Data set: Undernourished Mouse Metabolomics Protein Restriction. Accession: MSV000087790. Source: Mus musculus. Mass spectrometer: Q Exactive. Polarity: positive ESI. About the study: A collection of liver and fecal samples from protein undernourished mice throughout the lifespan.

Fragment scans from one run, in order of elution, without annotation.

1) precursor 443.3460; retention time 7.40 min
55.0538;828, 67.0534;829, 69.0690;2476, 81.0688;2549, 83.0844;789, 93.0686;523, 95.0842;2242, 109.0997;1338, 123.1152;691, 137.0944;837, 137.1306;710, 149.0941;1246, 165.0887;10000, 177.0885;552, 191.1039;610, 203.1038;611, 205.1195;1162, 425.3352;977

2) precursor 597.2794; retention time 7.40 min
81.0686;850, 93.0685;493, 95.0845;727, 105.0685;585, 107.0840;848, 119.0837;513, 126.0202;3464, 133.0996;663, 135.1147;696, 147.1147;837, 159.1145;607, 161.1303;588, 175.1457;555, 201.1609;950, 208.0614;589, 339.2614;751, 464.2763;10000, 482.2859;1396

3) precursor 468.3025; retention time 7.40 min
57.0694;377, 60.0802;1621, 67.0534;252, 71.0720;560, 81.0687;371, 86.0952;4604, 95.0843;388, 98.9827;332, 104.1056;10000, 107.0841;268, 124.9981;2461, 145.0993;351, 159.1151;253, 184.0708;8281, 285.2380;293, 397.3035;1211, 415.3143;1528, 450.2908;677

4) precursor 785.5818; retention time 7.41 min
67.0534;554, 81.0688;1525, 93.0686;838, 95.0842;1431, 105.0685;783, 107.0841;1188, 109.0997;897, 119.0840;762, 121.0995;1014, 133.0993;836, 135.1149;1142, 147.1148;851, 149.1305;784, 161.1302;873, 175.1458;641, 215.1763;864, 339.2629;1040, 357.2734;10000

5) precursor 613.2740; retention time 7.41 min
105.0685;1068, 107.0841;1061, 119.0839;1077, 126.0202;6855, 157.0990;1102, 159.1146;1223, 185.1298;906, 199.1455;1403, 208.0609;1425, 209.1294;1897, 213.1605;1140, 227.1399;1602, 319.2373;1975, 337.2475;3374, 462.2604;10000, 480.2709;6206, 498.2810;4285, 516.2918;2028

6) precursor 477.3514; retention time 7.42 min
55.0538;632, 67.0534;647, 69.0690;846, 81.0688;1538, 93.0686;620, 95.0843;1417, 107.0840;522, 109.0998;861, 119.0836;460, 121.0996;450, 137.0943;762, 149.0941;1013, 165.0888;10000, 179.0681;533, 191.1040;449, 203.1039;450, 205.1197;1014, 459.3412;511

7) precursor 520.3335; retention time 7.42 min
55.0537;178, 60.0802;1584, 67.0533;310, 69.0689;191, 71.0720;416, 81.0688;463, 86.0952;4880, 93.0687;176, 95.0841;264, 98.9827;222, 104.1056;8604, 109.0997;255, 119.0837;150, 124.9982;2422, 184.0709;10000, 264.2653;201, 502.3236;893, 520.3326;3740

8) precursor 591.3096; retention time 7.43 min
120.0789;337, 124.0740;887, 138.0896;401, 164.0683;268, 180.0995;5122, 214.1432;301, 227.1145;319, 241.1304;318, 242.1377;250, 273.1558;1129, 299.1350;1061, 300.1389;310, 301.1504;10000, 303.1660;2878, 343.1598;1241, 466.2276;1278, 467.2298;873, 591.3069;638

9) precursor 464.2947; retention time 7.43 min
67.0534;770, 81.0690;1649, 93.0686;1110, 95.0842;1740, 105.0685;844, 107.0840;1058, 109.0998;837, 119.0839;735, 121.0994;892, 123.1154;765, 149.0940;3740, 165.0885;1068, 189.1245;1534, 197.0782;10000, 237.1085;1160, 275.1237;753, 401.2238;1569, 419.2365;963

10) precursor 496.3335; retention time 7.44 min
57.0693;177, 60.0801;794, 71.0720;329, 71.0846;125, 86.0952;3628, 95.0840;142, 98.9827;305, 104.1055;1963, 124.9981;2249, 165.0888;333, 184.0708;10000, 478.3220;192, 496.3317;966

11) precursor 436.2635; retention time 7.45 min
67.0533;644, 81.0687;1984, 91.0531;580, 93.0685;1016, 95.0842;2157, 105.0688;687, 107.0842;1003, 109.0997;785, 123.1152;1036, 151.0733;790, 154.0605;919, 181.0835;820, 197.0782;10000, 231.0981;934, 235.0923;603, 237.1089;601, 401.2256;1047, 419.2361;803

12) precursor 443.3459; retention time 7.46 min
55.0537;753, 67.0534;850, 69.0690;2378, 81.0687;2588, 83.0844;796, 93.0687;755, 95.0843;2104, 107.0845;529, 109.0997;1458, 123.1150;695, 137.0943;690, 137.1305;703, 149.0942;1505, 165.0887;10000, 177.0883;580, 203.1035;656, 205.1195;1076, 425.3355;955

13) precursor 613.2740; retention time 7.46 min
105.0684;976, 107.0841;945, 126.0202;6509, 145.0991;966, 157.0988;1086, 159.1146;1248, 185.1297;973, 199.1453;1122, 208.0605;1123, 209.1297;2155, 213.1609;884, 227.1402;1447, 319.2373;2012, 337.2475;3167, 462.2606;10000, 480.2708;6416, 498.2812;4482, 516.2919;1833

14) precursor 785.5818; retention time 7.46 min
67.0533;486, 81.0687;1465, 93.0686;743, 95.0842;1328, 105.0684;633, 107.0840;1128, 109.0997;857, 119.0839;728, 121.0995;1008, 133.0994;709, 135.1149;1097, 147.1149;870, 149.1305;661, 161.1303;662, 175.1457;511, 215.1764;771, 339.2635;1147, 357.2733;10000

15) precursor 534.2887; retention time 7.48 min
60.0801;349, 71.0720;388, 81.0688;124, 86.0952;2484, 104.1056;10000, 105.0683;126, 107.0842;120, 119.0842;110, 126.0201;361, 145.0991;104, 338.2531;115, 383.3261;117, 411.1940;144, 462.2577;113, 463.2637;293, 475.2157;2661, 481.2730;252, 534.2884;2008

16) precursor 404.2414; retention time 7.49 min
55.0537;1307, 67.0534;2151, 69.0689;1536, 79.0532;748, 81.0688;3054, 83.0843;1393, 93.0688;1153, 95.0842;3918, 97.0998;815, 105.0684;660, 107.0840;597, 109.0998;1693, 121.0996;859, 123.1152;524, 126.0202;3789, 279.2278;10000, 297.2388;479, 404.2399;2676

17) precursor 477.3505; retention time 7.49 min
55.0538;641, 67.0533;748, 69.0689;886, 79.0530;453, 81.0687;1705, 83.0844;577, 93.0686;716, 95.0843;1307, 107.0840;654, 109.0998;1210, 137.0939;598, 149.0944;976, 165.0887;10000, 177.0889;602, 179.0676;1425, 203.1035;463, 205.1192;1133, 441.3305;768

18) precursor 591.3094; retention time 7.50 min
120.0791;383, 124.0741;1079, 138.0894;267, 164.0686;470, 180.0994;4792, 214.1434;416, 227.1143;397, 241.1299;259, 242.1371;345, 273.1558;1312, 299.1348;1021, 300.1385;422, 301.1504;10000, 303.1661;2908, 343.1602;1805, 466.2270;1466, 467.2300;927, 591.3085;1070

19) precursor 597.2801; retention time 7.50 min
81.0690;960, 86.0952;701, 93.0686;620, 95.0841;654, 104.1056;632, 107.0842;884, 121.0996;665, 126.0202;4026, 133.0992;587, 135.1148;607, 147.1147;596, 159.1145;591, 161.1304;585, 201.1611;1157, 208.0610;627, 339.2629;723, 464.2766;10000, 482.2873;1943

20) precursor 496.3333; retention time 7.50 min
57.0694;301, 60.0802;1425, 71.0719;461, 71.0846;250, 86.0952;4861, 95.0842;129, 98.9827;337, 104.1056;10000, 124.9982;2598, 184.0708;9736, 313.2688;260, 478.3224;975, 496.3325;4336

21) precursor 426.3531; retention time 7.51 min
55.0537;279, 57.0329;364, 57.0693;247, 60.0802;1136, 69.0689;382, 81.0688;542, 83.0843;284, 85.0273;10000, 93.0685;206, 95.0843;554, 97.1000;201, 109.0995;397, 144.0998;236, 165.0888;1613, 166.0920;370, 301.1758;224, 367.2791;260, 426.3513;5811

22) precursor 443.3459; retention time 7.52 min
55.0537;908, 67.0535;925, 69.0691;2335, 81.0688;2571, 83.0843;789, 95.0842;2386, 109.0997;1642, 119.0839;535, 123.1153;857, 137.0945;800, 137.1306;650, 149.0942;1635, 165.0888;10000, 191.1036;616, 203.1041;644, 205.1200;1036, 425.3357;858, 443.3456;566

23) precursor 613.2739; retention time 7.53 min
105.0685;1044, 107.0841;1007, 119.0838;963, 126.0202;6919, 145.0991;988, 157.0989;1130, 159.1147;1116, 199.1454;1508, 208.0608;1324, 209.1295;1908, 213.1604;1046, 227.1401;1670, 319.2372;2203, 337.2475;3557, 462.2604;10000, 480.2707;5684, 498.2811;4119, 516.2907;1610

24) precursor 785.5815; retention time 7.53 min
67.0534;564, 81.0687;1392, 93.0686;767, 95.0842;1257, 105.0685;652, 107.0841;1045, 109.0997;880, 119.0840;770, 121.0995;831, 133.0993;707, 135.1149;1038, 147.1148;784, 149.1304;793, 161.1302;746, 175.1456;554, 215.1764;858, 339.2629;1174, 357.2734;10000

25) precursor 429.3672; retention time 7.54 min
60.0802;428, 69.0689;660, 81.0686;776, 83.0843;361, 85.0272;3254, 93.0686;600, 95.0842;562, 105.0685;413, 109.0998;455, 121.0996;589, 149.0941;10000, 165.0887;3708, 174.1016;833, 175.1097;1105, 189.1248;6338, 203.1403;898, 411.3571;694, 429.3699;1383

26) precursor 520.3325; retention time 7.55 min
60.0802;1304, 67.0533;334, 71.0720;651, 81.0688;573, 86.0952;4807, 93.0684;236, 95.0840;337, 98.9828;304, 104.1056;9058, 107.0839;212, 109.0996;260, 124.9983;2783, 165.0893;339, 184.0708;10000, 344.2274;218, 417.2459;173, 502.3210;714, 520.3328;3340

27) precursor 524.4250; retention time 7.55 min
67.0534;323, 69.0690;655, 75.0252;407, 81.0688;1027, 86.0952;10000, 93.0686;331, 95.0843;641, 104.1056;327, 107.0840;342, 109.0998;544, 124.9981;624, 132.1002;8613, 165.0889;4150, 184.0708;2195, 185.0745;686, 205.1196;473, 425.3352;1268, 443.3450;1388

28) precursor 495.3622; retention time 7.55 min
60.0801;1710, 67.0533;1428, 69.0691;1427, 81.0687;2291, 86.0952;5181, 93.0685;800, 95.0843;2069, 98.9830;1279, 104.1056;9937, 105.1091;1172, 109.0997;1420, 124.9982;3032, 165.0887;5967, 179.0679;4004, 184.0709;10000, 185.0746;1106, 205.1194;878, 441.3290;791

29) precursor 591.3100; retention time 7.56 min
120.0793;325, 124.0738;872, 136.0737;486, 138.0897;350, 164.0683;356, 180.0995;5298, 211.1200;294, 227.1138;331, 241.1302;359, 273.1558;1192, 299.1351;1337, 300.1366;320, 301.1505;10000, 303.1660;2859, 343.1604;2455, 466.2277;1287, 467.2281;756, 591.3109;1410

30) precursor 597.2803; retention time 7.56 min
81.0686;1021, 93.0687;880, 95.0844;1064, 104.1056;745, 105.0686;865, 107.0840;1202, 121.0995;786, 126.0202;5093, 133.0994;943, 135.1149;794, 147.1148;816, 175.1461;810, 201.1613;1488, 208.0608;748, 215.1768;868, 339.2634;746, 464.2761;10000, 482.2873;1624

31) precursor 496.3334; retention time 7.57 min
57.0694;273, 60.0801;1447, 71.0720;445, 71.0845;157, 86.0952;4395, 95.0842;109, 98.9828;300, 104.1056;9399, 124.9981;2363, 184.0708;10000, 313.2684;212, 478.3224;970, 496.3326;4321

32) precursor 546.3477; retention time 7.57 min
60.0801;1547, 67.0532;265, 71.0720;496, 81.0686;259, 86.0952;5132, 93.0685;307, 95.0842;273, 98.9826;254, 104.1055;9692, 105.0684;226, 124.9981;2847, 159.1144;209, 184.0707;10000, 395.2885;329, 413.2989;1177, 466.3459;497, 528.3376;659, 546.3479;3723

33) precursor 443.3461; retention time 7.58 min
55.0537;426, 67.0534;629, 69.0690;1488, 81.0688;1587, 83.0845;475, 93.0686;351, 95.0841;1495, 109.0997;848, 137.0942;731, 137.1307;393, 149.0940;989, 165.0887;10000, 177.0885;322, 189.1247;396, 203.1034;426, 205.1198;688, 425.3335;538, 443.3464;636

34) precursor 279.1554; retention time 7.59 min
57.0693;517, 67.0534;189, 81.0686;201, 95.0841;179, 109.0996;103, 121.0268;375, 121.0373;135, 149.0213;10000, 173.0490;162, 201.0433;865, 205.0827;143, 219.0538;1178

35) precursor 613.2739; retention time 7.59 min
105.0684;984, 107.0840;1024, 126.0202;7646, 145.0991;975, 157.0988;1169, 159.1146;1260, 185.1301;1024, 199.1452;1423, 208.0608;1311, 209.1295;2046, 213.1604;970, 227.1400;1617, 319.2370;1781, 337.2473;3186, 462.2603;10000, 480.2704;5898, 498.2809;4304, 516.2924;2158

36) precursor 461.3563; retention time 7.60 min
55.0537;838, 67.0532;746, 69.0690;1805, 81.0687;2419, 83.0843;955, 93.0686;626, 95.0842;1957, 107.0842;567, 109.0997;1451, 119.0838;626, 123.1150;800, 137.0941;840, 149.0938;873, 165.0887;10000, 177.0887;867, 205.1199;1315, 425.3334;1207, 443.3424;559

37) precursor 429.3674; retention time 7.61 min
81.0688;1194, 83.0845;485, 85.0271;2671, 93.0684;677, 95.0842;1008, 109.0997;642, 121.0995;802, 149.0941;10000, 151.0732;1016, 165.0887;3367, 174.1014;648, 175.1091;927, 177.0885;563, 189.1247;6191, 191.1044;565, 203.1406;880, 411.3571;795, 429.3716;1193

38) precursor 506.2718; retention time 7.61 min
81.0688;1506, 86.0952;798, 93.0686;864, 95.0843;974, 104.1055;1351, 105.0685;1242, 107.0840;1571, 109.0999;767, 119.0839;1301, 121.0998;795, 133.0995;1223, 145.0990;1256, 159.1149;1210, 161.1308;895, 213.1610;1366, 355.2575;10000, 373.2676;9028, 408.3073;776

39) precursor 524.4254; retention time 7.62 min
60.0801;1985, 69.0690;902, 71.0719;584, 81.0688;597, 86.0952;5498, 87.0984;1460, 95.0842;709, 104.1055;10000, 105.1088;2842, 109.0992;499, 124.9982;2913, 165.0887;3450, 184.0708;9849, 185.0745;3040, 186.0753;1259, 425.3347;1382, 443.3465;887, 506.3457;565

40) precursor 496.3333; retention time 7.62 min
57.0693;361, 58.0646;123, 60.0801;1539, 71.0720;516, 71.0845;234, 81.0688;108, 85.1001;127, 86.0952;4951, 95.0841;121, 98.9828;282, 104.1055;9160, 124.9981;2600, 184.0707;10000, 258.1063;103, 313.2687;190, 478.3222;822, 496.3324;3679

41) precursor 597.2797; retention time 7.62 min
81.0686;971, 86.0951;634, 93.0687;699, 95.0841;808, 105.0685;647, 107.0838;869, 121.0995;714, 126.0203;4700, 133.0993;766, 135.1149;669, 147.1148;791, 149.1304;680, 161.1300;670, 201.1612;1134, 215.1765;717, 339.2625;942, 464.2761;10000, 482.2832;1682

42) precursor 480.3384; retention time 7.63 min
55.0537;244, 57.0329;222, 60.0801;1522, 69.0689;387, 71.0719;880, 81.0687;408, 86.0952;7109, 95.0842;334, 98.9827;619, 104.1055;9165, 124.9981;4810, 165.0887;1085, 166.0918;289, 181.0233;1249, 184.0707;3179, 240.0959;788, 339.2839;298, 480.3377;10000

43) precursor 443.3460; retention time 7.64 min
55.0537;617, 57.0693;392, 67.0535;755, 69.0690;1555, 81.0688;1744, 83.0843;728, 95.0842;1781, 109.0996;1267, 137.0942;825, 137.1306;453, 149.0943;935, 165.0887;10000, 177.0891;405, 189.1248;418, 203.1040;462, 205.1190;908, 425.3343;721, 443.3461;514

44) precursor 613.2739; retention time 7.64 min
105.0685;968, 107.0840;1021, 119.0838;1080, 126.0202;6694, 145.0992;922, 157.0993;895, 159.1147;1229, 199.1454;1392, 208.0609;1403, 209.1294;2212, 213.1607;967, 227.1397;1752, 319.2375;2091, 337.2475;3542, 462.2604;10000, 480.2708;5908, 498.2808;4355, 516.2915;1893

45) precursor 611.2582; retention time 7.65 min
95.0841;1255, 119.0838;1132, 126.0202;7256, 157.0991;1119, 183.1142;1165, 185.1298;1204, 208.0608;1621, 209.1292;1442, 227.1395;1198, 235.1452;1453, 317.2218;1885, 335.2322;5552, 353.2423;1152, 460.2445;3765, 478.2550;10000, 496.2651;2791, 514.2766;5186, 531.3012;1702

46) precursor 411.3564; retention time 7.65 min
55.0536;387, 69.0689;911, 81.0687;586, 83.0843;545, 84.0796;1943, 93.0684;471, 95.0842;625, 105.0684;397, 109.0997;397, 121.0994;504, 149.0941;9766, 163.1095;324, 174.1014;1438, 175.1093;2499, 188.1169;330, 189.1248;10000, 203.1402;1373, 411.3551;2480

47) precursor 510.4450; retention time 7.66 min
60.0801;978, 69.0691;266, 71.0720;438, 81.0686;438, 86.0952;3850, 95.0841;577, 98.9829;330, 104.1055;2549, 124.9982;2301, 149.0940;3616, 163.1093;299, 165.0886;561, 184.0708;10000, 189.1248;2294, 205.1195;254, 411.3582;652, 429.3673;734, 492.3380;312

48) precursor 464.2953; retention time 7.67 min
67.0533;898, 69.0688;841, 81.0687;1847, 83.0843;828, 91.0526;710, 93.0688;1748, 95.0842;1765, 105.0683;612, 109.1001;671, 121.0994;1044, 126.0205;887, 149.0942;10000, 150.0985;713, 165.0887;860, 175.1100;712, 189.1252;2969, 197.0781;3203, 429.3659;1018

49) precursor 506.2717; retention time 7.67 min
81.0688;1428, 93.0686;1036, 95.0841;1528, 104.1053;1010, 105.0682;1349, 107.0841;1393, 109.1000;808, 119.0841;1060, 121.0996;751, 131.0836;901, 133.0992;1062, 145.0990;1024, 157.0988;866, 159.1151;1519, 161.1301;763, 213.1602;1079, 355.2574;10000, 373.2681;8770

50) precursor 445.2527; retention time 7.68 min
67.0533;658, 79.0531;817, 81.0687;2676, 85.0637;735, 93.0685;1382, 95.0841;1186, 105.0683;671, 107.0840;1294, 109.0997;703, 121.0999;707, 135.1150;1243, 149.0939;1382, 151.0734;1030, 154.0603;956, 165.0889;1383, 182.0546;643, 197.0781;10000, 237.1079;819

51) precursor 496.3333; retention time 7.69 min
57.0693;326, 58.0644;111, 60.0801;1593, 71.0720;510, 71.0845;270, 81.0687;167, 85.0999;176, 86.0952;5312, 95.0843;195, 98.9828;236, 104.1055;9453, 124.9981;2712, 165.0894;101, 184.0708;10000, 313.2696;147, 478.3209;720, 496.3326;3696

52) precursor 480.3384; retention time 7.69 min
55.0537;511, 60.0801;1445, 69.0688;673, 71.0719;764, 81.0687;585, 86.0952;6855, 95.0841;478, 98.9828;693, 104.1055;8911, 124.9981;4727, 149.0936;341, 165.0887;2211, 166.0922;541, 181.0234;1172, 184.0707;3081, 240.0962;809, 339.2843;772, 480.3376;10000

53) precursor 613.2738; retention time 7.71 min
95.0842;1005, 105.0685;869, 119.0838;1064, 126.0203;6914, 145.0991;1066, 157.0990;1213, 159.1146;1360, 199.1453;1383, 208.0611;1421, 209.1296;2074, 213.1603;1104, 227.1403;1556, 319.2372;2034, 337.2474;3792, 462.2607;10000, 480.2708;5977, 498.2814;4097, 516.2917;1898

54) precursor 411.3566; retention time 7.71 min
55.0537;346, 67.0534;272, 69.0689;885, 81.0688;655, 84.0795;492, 93.0685;516, 95.0842;641, 119.0841;295, 121.0997;404, 149.0941;8945, 160.0859;277, 161.0937;267, 174.1015;1671, 175.1092;2123, 188.1169;325, 189.1248;10000, 203.1401;1366, 411.3548;2053

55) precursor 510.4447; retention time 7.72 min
57.0693;274, 60.0801;1501, 71.0720;434, 81.0687;386, 86.0952;5034, 95.0840;202, 98.9829;280, 104.1056;9404, 109.0997;240, 124.9981;2554, 149.0941;3503, 165.0884;413, 175.1094;191, 184.0708;10000, 189.1248;1131, 373.3047;1298, 411.3566;395, 492.3377;840

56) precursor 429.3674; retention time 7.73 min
69.0690;341, 81.0687;322, 85.0272;1199, 91.0530;166, 93.0687;354, 95.0844;349, 105.0684;262, 109.0997;227, 121.0995;505, 149.0941;10000, 165.0888;1177, 166.0922;228, 174.1016;396, 175.1096;315, 189.1247;2423, 203.1401;222, 411.3558;289, 429.3691;533

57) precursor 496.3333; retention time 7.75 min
57.0693;393, 60.0802;1508, 71.0721;480, 71.0846;239, 81.0688;140, 86.0952;4863, 95.0843;139, 98.9828;237, 104.1056;8970, 124.9982;2598, 165.0893;171, 184.0709;10000, 313.2694;171, 478.3223;716, 496.3328;3542

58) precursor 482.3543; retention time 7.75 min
57.0693;306, 58.0644;101, 60.0802;1484, 69.0690;110, 71.0720;401, 71.0844;133, 75.0430;121, 86.0952;3682, 98.9828;312, 104.1056;10000, 105.1088;110, 124.9982;2080, 149.0941;284, 184.0709;2517, 482.3572;2290

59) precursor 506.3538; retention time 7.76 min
60.0802;1558, 67.0534;395, 71.0719;979, 81.0688;583, 86.0952;8115, 95.0842;403, 98.9830;779, 104.1056;9976, 119.0839;435, 124.9982;5352, 145.0995;413, 159.1145;505, 181.0235;1249, 184.0709;3713, 240.0964;699, 355.2579;2842, 373.2682;2343, 506.3535;10000

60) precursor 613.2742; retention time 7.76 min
107.0842;1021, 126.0202;6855, 145.0993;998, 157.0991;1141, 159.1149;1031, 171.1143;931, 185.1302;944, 199.1453;1295, 208.0607;1251, 209.1296;1965, 213.1609;1073, 227.1403;1294, 319.2375;1969, 337.2475;3140, 462.2608;10000, 480.2709;5625, 498.2812;4163, 516.2918;1652

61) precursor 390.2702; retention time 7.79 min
67.0533;367, 69.0689;349, 81.0688;264, 109.0997;488, 119.0841;261, 121.0631;795, 136.0864;1310, 137.0942;1073, 149.0941;340, 164.0809;3049, 165.0887;10000, 166.0920;511, 187.1089;222, 203.1025;263, 205.1194;789, 344.2651;779, 372.2584;963, 390.2702;7158

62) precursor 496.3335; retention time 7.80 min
57.0693;389, 60.0802;1403, 67.0534;121, 70.0642;238, 71.0720;495, 71.0845;173, 81.0688;198, 83.0844;122, 86.0952;5029, 95.0843;196, 98.9828;298, 104.1056;8262, 116.0690;385, 124.9982;2529, 165.0889;140, 184.0708;10000, 478.3220;733, 496.3327;3542

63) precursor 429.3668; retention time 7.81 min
69.0689;347, 81.0687;480, 93.0685;468, 95.0843;446, 105.0685;332, 109.0996;344, 119.0839;255, 121.0995;361, 137.0942;715, 149.0941;10000, 165.0888;6606, 166.0916;290, 175.1091;347, 189.1246;2251, 203.1405;319, 205.1191;313, 411.3552;329, 429.3660;300

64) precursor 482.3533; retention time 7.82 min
57.0693;235, 60.0801;1021, 71.0720;321, 71.0847;140, 72.0797;142, 85.0999;101, 86.0952;2856, 98.9827;201, 104.1056;10000, 116.0690;154, 124.9982;1749, 149.0941;215, 165.0892;193, 184.0709;1963, 482.3544;3044

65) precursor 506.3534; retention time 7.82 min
60.0802;1603, 67.0534;694, 71.0721;887, 81.0688;1089, 86.0952;7280, 95.0844;986, 104.1056;8906, 105.0684;662, 107.0842;756, 119.0838;676, 124.9982;4773, 181.0237;1118, 184.0709;3059, 213.1607;640, 240.0961;797, 355.2579;4858, 373.2677;3804, 506.3534;10000

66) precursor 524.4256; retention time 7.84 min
55.0537;913, 60.0801;946, 69.0690;1153, 81.0688;2233, 86.0952;3447, 87.0985;786, 95.0844;1680, 104.1057;4919, 105.1089;1439, 109.0996;1072, 123.1150;776, 124.9981;1788, 165.0888;10000, 184.0709;4766, 185.0742;1464, 205.1193;1199, 425.3357;4382, 443.3463;2273

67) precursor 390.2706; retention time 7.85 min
67.0534;306, 69.0690;410, 81.0687;334, 109.0996;526, 121.0631;732, 126.0202;312, 136.0862;1276, 137.0943;1113, 149.0939;436, 164.0810;3174, 165.0887;10000, 166.0925;453, 201.1241;322, 203.1034;389, 205.1196;880, 344.2662;1023, 372.2597;1149, 390.2701;7681

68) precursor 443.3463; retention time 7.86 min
55.0537;848, 67.0534;822, 69.0689;1531, 81.0688;1987, 83.0843;552, 95.0842;1790, 109.0996;1216, 119.0837;508, 123.1152;671, 137.0944;876, 149.0941;974, 151.0735;576, 163.1095;546, 165.0888;10000, 177.0885;622, 205.1196;1020, 425.3352;839, 443.3443;1007

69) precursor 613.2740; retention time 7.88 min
95.0843;1125, 105.0686;1139, 107.0840;1362, 119.0840;1339, 126.0202;8140, 145.0993;1148, 157.0991;1342, 159.1146;1530, 199.1455;1553, 208.0610;1620, 209.1295;2625, 227.1401;1807, 319.2376;2168, 337.2476;3665, 462.2605;10000, 480.2710;6299, 498.2817;4512, 516.2924;1830

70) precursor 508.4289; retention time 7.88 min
55.0539;185, 60.0802;1003, 69.0690;347, 71.0720;318, 81.0687;296, 86.0952;2795, 95.0840;255, 97.1000;217, 98.9827;208, 104.1056;10000, 109.0998;232, 124.9981;1534, 137.0944;242, 165.0887;5044, 184.0708;1783, 205.1196;293, 373.2654;182, 427.3510;1101

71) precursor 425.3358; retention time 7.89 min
55.0537;699, 67.0534;667, 69.0691;1055, 81.0687;1934, 95.0843;1326, 109.0997;1249, 119.0839;417, 123.1150;497, 137.0943;964, 149.0943;498, 165.0888;10000, 177.0884;477, 189.0887;428, 203.1038;394, 205.1198;635, 217.1191;533, 245.1491;450, 425.3348;2203

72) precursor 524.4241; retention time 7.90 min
55.0537;385, 67.0534;536, 69.0690;721, 81.0688;1644, 95.0843;1051, 109.0996;787, 123.1154;547, 137.0944;420, 149.0941;1226, 163.1093;820, 165.0888;10000, 177.0886;755, 184.0708;363, 191.1039;608, 205.1196;1068, 425.3354;1543, 443.3452;8398, 461.3570;610

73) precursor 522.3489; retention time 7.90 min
55.0537;131, 60.0802;1423, 67.0534;136, 69.0690;311, 71.0720;448, 81.0687;140, 83.0844;171, 86.0952;4778, 95.0842;151, 98.9827;222, 104.1056;8906, 109.0998;130, 124.9982;2458, 165.0889;183, 184.0708;10000, 339.2849;149, 504.3380;616, 522.3482;3645

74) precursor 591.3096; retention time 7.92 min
120.0791;427, 124.0741;895, 134.0942;303, 136.0735;352, 138.0888;328, 180.0994;4814, 211.1208;300, 242.1387;327, 258.1309;312, 273.1556;866, 299.1348;887, 300.1406;331, 301.1504;10000, 303.1662;2576, 343.1600;3101, 466.2272;1538, 467.2312;929, 591.3105;1172
